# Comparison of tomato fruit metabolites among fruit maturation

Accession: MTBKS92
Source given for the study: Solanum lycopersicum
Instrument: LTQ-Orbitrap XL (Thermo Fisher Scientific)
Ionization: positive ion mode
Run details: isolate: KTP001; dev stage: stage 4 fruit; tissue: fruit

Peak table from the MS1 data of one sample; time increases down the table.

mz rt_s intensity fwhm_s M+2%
327.096 688 6.5e4 9 -
434.238 688 5.4e4 16 -
325.113 690 3.1e5 12 -
285.133 690 2.5e5 12 -
811.418 690 5.4e4 9 -
318.227 690 4.3e4 28 -
447.186 690 4.2e4 12 -
469.168 690 4.1e4 14 -
145.050 692 3.2e5 315 -
163.060 692 1.0e5 17 -
474.176 692 9.4e4 14 -
199.322 692 6.2e4 7 -
307.165 693 3.1e5 12 -
684.234 693 2.6e5 12 -
143.107 693 7.6e4 17 -
161.117 693 6.7e4 12 -
340.196 695 5.5e4 14 -
235.185 695 4.8e4 19 -
306.191 695 4.4e4 63 -
232.191 697 1.6e5 11 -
491.212 697 9.5e4 11 -
392.191 697 4.1e4 11 -
225.148 699 2.7e5 12 -
404.228 699 1.1e5 14 -
213.112 699 6.2e4 19 -
369.191 699 5.5e4 12 -
123.117 699 4.1e4 16 -
578.115 699 4.0e4 23 -
189.127 701 2.3e5 12 -
290.150 702 1.0e5 14 -
577.950 702 4.1e4 11 -
276.217 704 1.1e5 23 -
327.099 704 6.1e4 7 -
578.206 704 4.6e4 26 -
309.191 706 2.4e5 12 -
147.138 706 2.3e5 12 -
326.217 706 7.4e4 10 -
199.320 706 6.3e4 12 -
327.112 706 5.0e4 30 -
129.127 708 1.4e5 12 -
111.117 708 4.2e4 16 -
578.234 709 4.0e4 33 -
905.256 711 1.0e5 11 -
266.087 711 5.5e4 14 -
556.148 711 4.5e4 9 -
368.155 713 9.5e4 14 -
249.060 713 5.9e4 18 -
199.318 714 6.5e4 43 -
487.192 716 1.8e5 12 -
325.139 716 1.4e5 12 -
596.255 718 2.8e5 11 -
444.165 718 8.9e4 14 -
327.124 718 6.9e4 9 -
504.219 718 5.4e4 12 -
462.176 718 4.5e4 9 -
388.254 718 4.4e4 14 -
456.171 720 1.8e5 12 -
340.103 720 1.1e5 16 -
327.118 722 6.4e4 18 -
578.166 722 4.4e4 9 -
189.149 722 4.3e4 17 -
171.138 723 8.4e4 17 -
320.243 723 6.8e4 14 -
206.081 725 8.8e4 17 -
147.044 725 7.7e4 14 -
354.145 725 7.1e4 12 -
234.076 725 4.5e4 13 -
252.087 727 3.3e5 15 -
339.107 727 8.1e4 13 -
209.154 727 6.4e4 14 -
274.201 727 5.7e4 18 -
361.149 730 6.8e4 12 -
327.103 730 6.6e4 12 -
540.229 732 1.6e5 18 -
389.217 732 6.3e4 12 -
355.102 732 4.1e4 15 -
387.201 732 4.0e4 11 -
197.081 733 7.3e4 17 -
373.113 733 6.0e4 14 -
577.853 734 4.4e4 25 -
131.049 736 2.5e5 7 -
219.154 736 2.3e5 8 87
219.141 736 1.9e5 8 -
219.157 736 1.4e5 16 -
219.165 736 5.7e4 14 -
327.098 736 5.6e4 9 -
199.319 737 8.4e4 8 -
190.046 737 4.6e4 113 -
190.060 737 4.5e4 189 -
611.161 737 4.3e4 11 -
190.050 738 5.0e4 65 -
190.056 738 4.8e4 101 -
190.056 738 4.6e4 376 -
465.103 738 4.3e4 7 -
220.146 740 1.8e5 14 -
199.315 740 8.0e4 7 -
264.147 740 6.0e4 14 -
190.062 740 4.5e4 308 -
190.073 740 4.2e4 280 -
393.103 741 2.0e5 16 -
737.313 741 1.3e5 11 -
249.060 741 9.6e4 15 -
336.155 741 8.8e4 14 -
211.133 741 8.2e4 22 -
205.143 741 7.2e4 12 -
190.067 741 4.5e4 308 -
190.043 741 4.0e4 141 -
231.050 742 1.7e5 15 -
229.143 742 1.6e5 19 -
327.122 742 7.8e4 5 -
199.320 742 7.8e4 28 -
375.092 742 7.5e4 14 -
384.223 742 6.7e4 9 -
309.154 742 5.5e4 18 -
578.011 742 5.4e4 14 -
190.055 742 4.9e4 300 -
578.047 742 4.9e4 7 -
190.061 742 4.5e4 381 -
411.113 744 3.9e5 15 -
327.117 744 6.2e4 8 -
219.142 744 5.2e4 7 -
408.223 745 9.9e4 15 -
596.219 745 5.1e4 11 -
712.229 747 5.5e5 12 6
199.318 747 6.5e4 15 -
163.039 747 4.8e4 14 -
484.200 747 4.8e4 15 -
380.191 747 4.5e4 10 -
326.181 749 4.2e4 21 -
327.130 753 6.0e4 11 -
201.112 756 7.9e4 22 -
188.128 756 4.8e4 13 -
525.218 757 8.1e4 8 -
508.232 757 7.3e4 13 -
486.197 757 7.2e4 14 -
363.165 757 5.9e4 10 -
327.109 757 5.5e4 8 -
170.118 757 4.7e4 10 -
167.107 759 5.0e4 19 -
346.186 761 6.2e4 14 -
503.224 763 1.4e5 14 -
329.159 763 9.1e4 14 -
543.156 763 7.2e4 19 -
337.176 763 5.4e4 10 -
526.250 763 4.1e4 17 -
153.091 764 5.6e4 42 -
290.233 764 5.4e4 14 -
436.342 764 5.2e4 96 -
295.102 764 5.1e4 10 -
149.096 764 4.2e4 15 -
712.266 766 3.0e5 14 10
182.985 766 7.7e4 98 -
327.102 766 5.0e4 10 -
147.044 771 1.1e5 16 -
540.229 771 9.0e4 16 -
578.169 771 4.2e4 12 -
339.107 773 2.5e5 16 -
129.127 775 5.6e4 21 -
207.138 775 4.1e4 28 -
227.164 776 9.1e4 30 -
172.133 776 5.6e4 25 -
349.149 776 4.2e4 14 -
327.118 778 6.2e4 16 -
408.223 778 5.5e4 11 -
209.154 780 5.4e5 14 -
272.222 780 2.5e5 14 -
191.143 780 2.4e5 12 -
244.191 780 9.3e4 12 -
173.133 780 5.1e4 14 -
578.117 780 4.9e4 21 -
367.160 780 4.0e4 11 -
171.149 782 4.2e5 458 -
290.196 782 9.9e4 16 -
133.101 782 8.2e4 12 -
444.244 782 5.4e4 12 -
578.175 782 4.8e4 16 -
654.297 784 1.2e5 14 -
452.249 784 8.2e4 11 -
486.197 784 6.3e4 12 -
503.224 785 6.8e4 11 -
264.147 785 4.0e4 9 -
391.284 787 1.8e5 1309 -
199.322 787 6.7e4 21 -
578.148 787 4.7e4 32 -
337.187 789 6.7e4 11 -
652.281 789 6.4e4 14 -
506.223 789 4.3e4 12 -
327.101 791 4.3e4 14 -
742.213 792 1.3e5 21 -
270.116 794 1.5e5 11 -
155.107 794 9.2e4 74 -
474.176 796 4.3e5 11 -
327.130 796 5.0e4 11 -
235.176 796 5.0e4 14 -
492.186 798 1.9e5 12 -
365.217 798 5.9e4 12 -
432.280 798 5.5e4 14 -
578.226 798 5.2e4 18 -
635.266 801 9.5e4 12 -
618.239 803 6.4e4 11 -
326.207 805 6.1e4 7 -
321.192 807 1.8e5 12 -
420.223 807 1.7e5 19 -
240.159 807 1.5e5 19 -
195.088 808 3.9e5 971 -
258.170 808 2.1e5 19 -
232.191 808 1.4e5 12 -
335.124 810 8.8e4 10 -
508.232 810 8.3e4 10 -
235.184 810 4.5e4 12 -
490.192 810 4.2e4 14 -
448.181 812 7.5e4 12 -
536.197 812 6.8e4 15 -
327.121 812 5.5e4 12 -
577.981 812 5.0e4 17 -
409.243 813 7.8e4 18 -
227.164 813 5.7e4 20 -
290.232 813 4.5e4 12 -
165.091 815 4.3e4 41 -
595.166 815 4.1e4 11 -
199.319 817 7.4e4 38 -
248.076 817 5.3e4 11 -
630.203 817 5.2e4 13 -
577.935 817 4.4e4 10 -
249.060 818 4.0e5 13 -
127.039 818 3.7e5 66 -
105.018 818 1.3e5 15 -
266.087 818 1.1e5 15 -
315.107 818 1.1e5 13 -
213.039 818 6.0e4 15 -
333.118 818 6.0e4 16 -
231.050 820 3.4e5 15 -
373.111 820 5.8e4 15 -
351.129 820 5.7e4 13 -
757.219 822 7.0e4 10 -
327.097 822 4.4e4 13 -
375.165 823 1.5e5 13 -
410.202 823 1.4e5 13 -
199.320 823 6.7e4 15 -
430.134 827 1.0e5 13 -
327.102 827 6.6e4 10 -
614.208 828 1.9e5 12 -
406.243 828 1.4e5 14 -
378.212 828 1.3e5 14 -
648.271 828 1.2e5 10 -
199.133 828 1.0e5 15 -
435.129 828 7.4e4 12 -
273.076 828 6.5e4 12 -
395.097 828 5.1e4 15 -
181.122 830 1.5e5 14 -
361.186 830 9.8e4 12 -
327.108 830 6.5e4 12 -
235.185 830 4.0e4 31 -
197.117 835 9.7e4 19 -
652.281 835 7.6e4 14 -
374.144 837 5.9e5 12 -
516.229 837 1.7e5 14 -
135.117 837 1.4e5 11 -
640.224 837 1.3e5 12 -
153.127 837 7.2e4 14 -
473.202 837 7.2e4 14 -
315.180 837 4.1e4 14 -
492.186 839 1.5e5 12 -
387.201 839 1.4e5 13 -
476.191 839 1.3e5 13 -
225.149 839 1.1e5 13 -
474.176 839 9.7e4 12 -
107.086 839 7.8e4 12 -
207.138 839 7.7e4 13 -
339.107 839 5.6e4 14 -
350.217 839 4.4e4 21 -
638.245 841 6.7e4 13 -
422.202 844 2.7e5 14 -
225.112 844 1.0e5 12 -
502.228 844 5.9e4 9 -
578.243 844 4.0e4 12 -
615.241 846 6.5e4 12 -
207.102 846 5.8e4 12 -
430.255 846 5.6e4 14 -
335.184 846 5.1e4 14 -
243.123 848 1.6e5 18 -
191.143 848 7.9e4 12 -
209.154 848 7.5e4 14 -
187.133 848 4.9e4 16 -
556.204 850 5.0e4 12 -
578.076 851 4.3e4 10 -
204.105 853 1.8e5 16 -
327.111 853 5.6e4 10 -
354.176 855 7.9e4 16 -
167.107 856 8.5e4 16 -
543.156 856 4.1e4 12 -
364.197 858 1.5e5 14 -
185.117 858 1.0e5 17 -
473.202 858 7.0e4 16 -
577.895 858 4.8e4 14 -
121.101 860 5.6e4 19 -
490.228 860 4.2e4 14 -
109.065 860 4.1e4 160 -
456.186 863 3.8e5 10 -
473.213 863 3.6e5 12 -
629.257 863 1.0e5 12 -
438.176 863 4.8e4 9 -
236.184 865 4.7e5 567 -
577.864 865 5.1e4 7 -
643.272 865 4.0e4 13 -
577.989 867 4.8e4 15 -
761.250 868 5.8e4 10 -
327.085 870 4.7e4 13 -
286.070 870 4.6e4 11 -
411.113 872 2.8e5 13 -
393.103 872 1.7e5 13 -
231.050 872 1.2e5 13 -
249.060 872 6.7e4 14 -
476.306 872 6.4e4 9 -
235.184 872 6.1e4 25 -
555.169 872 5.6e4 10 -
375.092 872 5.6e4 11 -
479.202 872 4.1e4 11 -
235.175 872 4.0e4 63 -
742.212 873 7.8e4 14 -
644.218 876 1.1e5 11 -
327.092 876 5.9e4 9 -
578.433 876 4.7e4 13 -
465.139 876 4.3e4 13 -
215.128 878 9.2e4 19 -
422.238 878 6.7e4 13 -
394.207 878 6.6e4 16 -
475.217 878 5.4e4 14 -
487.123 878 4.7e4 11 -
505.134 878 4.0e4 9 -
245.092 881 1.3e5 16 -
227.164 881 6.3e4 13 -
273.087 883 2.9e5 14 -
308.124 883 4.9e4 14 -
452.285 883 4.9e4 13 -
247.190 884 9.2e4 13 -
430.255 889 3.1e5 13 -
284.018 889 4.2e4 35 -
229.180 889 4.0e4 15 -
369.118 889 4.0e4 10 -
163.133 891 1.3e5 81 -
657.252 891 6.1e4 10 -
448.181 891 6.1e4 10 -
435.128 891 6.0e4 10 -
276.126 891 4.8e4 14 -
116.071 892 4.4e4 13 -
181.086 894 6.2e4 15 -
465.281 894 6.0e4 19 -
327.080 894 6.0e4 13 -
490.228 896 5.5e5 14 2
225.149 896 3.1e5 14 -
455.191 896 2.3e5 28 -
361.149 896 2.2e5 12 -
199.097 896 1.7e5 12 -
214.180 896 1.5e5 14 -
378.176 896 1.2e5 12 -
296.197 896 1.1e5 12 -
437.180 896 7.9e4 14 -
303.090 896 5.9e4 12 -
163.075 896 5.7e4 12 -
577.925 896 4.2e4 12 -
256.078 896 4.1e4 12 -
419.170 898 4.8e4 10 -
527.121 898 4.2e4 14 -
414.233 899 6.6e4 11 -
199.321 901 5.4e4 7 -
153.127 903 1.4e5 16 -
578.098 903 4.9e4 14 -
189.149 905 2.4e5 12 -
368.228 905 1.6e5 13 -
171.138 906 1.2e5 13 -
351.201 906 1.0e5 11 -
199.320 906 7.3e4 87 -
333.191 906 7.0e4 13 -
135.117 906 5.1e4 14 -
577.966 906 5.1e4 5 -
484.200 906 4.4e4 11 -
438.215 908 6.7e4 14 -
721.266 908 4.5e4 11 -
249.060 910 7.2e4 31 -
229.180 910 5.2e4 18 -
207.138 912 2.1e5 13 -
247.190 912 1.2e5 14 -
435.129 912 8.6e4 11 -
235.176 912 4.1e4 30 -
211.169 914 5.3e4 14 -
578.237 914 4.0e4 14 -
212.165 915 8.7e4 11 -
859.214 915 7.8e4 12 -
327.083 917 7.1e4 21 -
199.313 917 7.0e4 22 -
630.277 917 7.0e4 10 -
167.107 919 1.3e5 7 -
578.016 921 4.2e4 37 -
577.908 922 4.0e4 26 -
185.117 924 2.3e5 12 -
364.197 924 2.1e5 12 -
121.101 924 1.0e5 15 -
418.171 924 6.3e4 12 -
378.176 924 5.9e4 14 -
